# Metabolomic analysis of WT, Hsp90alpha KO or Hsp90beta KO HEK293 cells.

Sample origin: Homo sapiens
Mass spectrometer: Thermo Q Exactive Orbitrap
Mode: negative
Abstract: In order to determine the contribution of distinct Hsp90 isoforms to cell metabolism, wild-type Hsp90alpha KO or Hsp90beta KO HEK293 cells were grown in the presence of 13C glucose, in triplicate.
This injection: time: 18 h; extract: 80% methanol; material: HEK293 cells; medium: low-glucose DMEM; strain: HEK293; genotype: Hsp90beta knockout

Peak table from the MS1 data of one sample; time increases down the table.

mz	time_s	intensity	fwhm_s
289.469	888	3.4e4	8
128.040	888	3.3e4	5
195.033	889	4.5e5	18
273.010	889	4.2e5	18
196.036	889	1.5e5	19
184.954	889	6.8e4	19
193.035	889	5.9e4	10
88.012	889	4.8e4	115
410.962	889	3.9e4	25
134.036	889	3.6e4	201
178.014	889	3.5e4	49
211.134	889	3.4e4	207
108.046	889	3.2e4	54
168.999	890	1.1e5	18
173.082	890	8.2e4	297
288.997	890	8.2e4	19
290.968	890	6.8e4	21
406.992	890	5.1e4	14
139.017	890	4.4e4	170
182.021	890	4.1e4	263
294.992	890	3.2e4	19
408.955	892	1.3e5	26
405.030	892	1.2e5	13
310.967	892	7.1e4	21
273.022	892	6.4e4	21
290.945	892	6.2e4	19
248.978	892	4.4e4	26
190.950	892	4.0e4	23
152.072	892	3.3e4	165
155.002	893	3.7e5	97
310.978	893	2.6e5	27
442.987	893	9.5e4	37
332.960	893	7.0e4	28
312.985	893	6.3e4	28
312.955	893	4.2e4	21
232.988	893	3.7e4	12
213.002	894	1.5e5	23
436.966	894	8.3e4	28
180.067	894	3.6e4	64
90.011	894	3.3e4	168
347.013	896	4.7e4	30
342.516	896	4.2e4	17
295.005	896	3.9e4	23
128.040	896	3.3e4	18
119.039	897	4.2e4	12
169.098	897	3.4e4	160
153.056	898	3.5e4	173
85.029	899	1.5e5	35
128.040	899	3.3e4	21
366.991	901	1.2e5	40
360.971	901	6.7e4	36
344.005	902	1.4e5	42
485.199	902	9.6e4	30
363.981	902	4.3e4	30
308.057	902	3.4e4	37
386.043	902	3.3e4	16
583.177	902	3.2e4	14
464.968	903	9.5e4	35
131.026	903	4.6e4	18
430.937	905	3.7e4	31
562.948	905	3.7e4	31
168.030	906	7.6e4	292
368.999	906	5.3e4	26
169.087	907	9.1e4	305
458.948	907	5.4e4	37
304.061	909	7.2e4	19
323.146	909	5.3e4	24
188.056	909	4.2e4	78
461.958	909	3.8e4	24
292.923	910	2.1e5	42
376.023	910	1.1e5	27
373.013	910	8.3e4	27
385.016	910	8.2e4	19
162.056	910	4.4e4	260
122.025	911	1.9e5	38
128.030	911	3.8e4	151
434.864	912	7.9e4	20
203.057	912	6.4e4	19
347.060	912	5.6e4	19
146.095	912	5.4e4	19
372.009	912	4.0e4	29
168.043	912	3.7e4	62
314.905	914	3.2e5	28
243.075	914	9.3e4	18
456.846	914	3.6e4	15
194.057	914	3.2e4	164
265.057	915	3.5e5	19
336.887	915	1.5e5	24
412.882	915	1.2e5	31
156.925	915	7.6e4	28
375.019	915	4.0e4	23
133.041	915	4.0e4	168
232.902	915	3.6e4	20
227.101	916	1.7e5	18
274.887	916	6.3e4	24
542.047	916	5.4e4	15
404.053	916	4.3e4	41
532.841	916	3.5e4	18
100.040	916	3.4e4	160
402.056	917	1.4e5	13
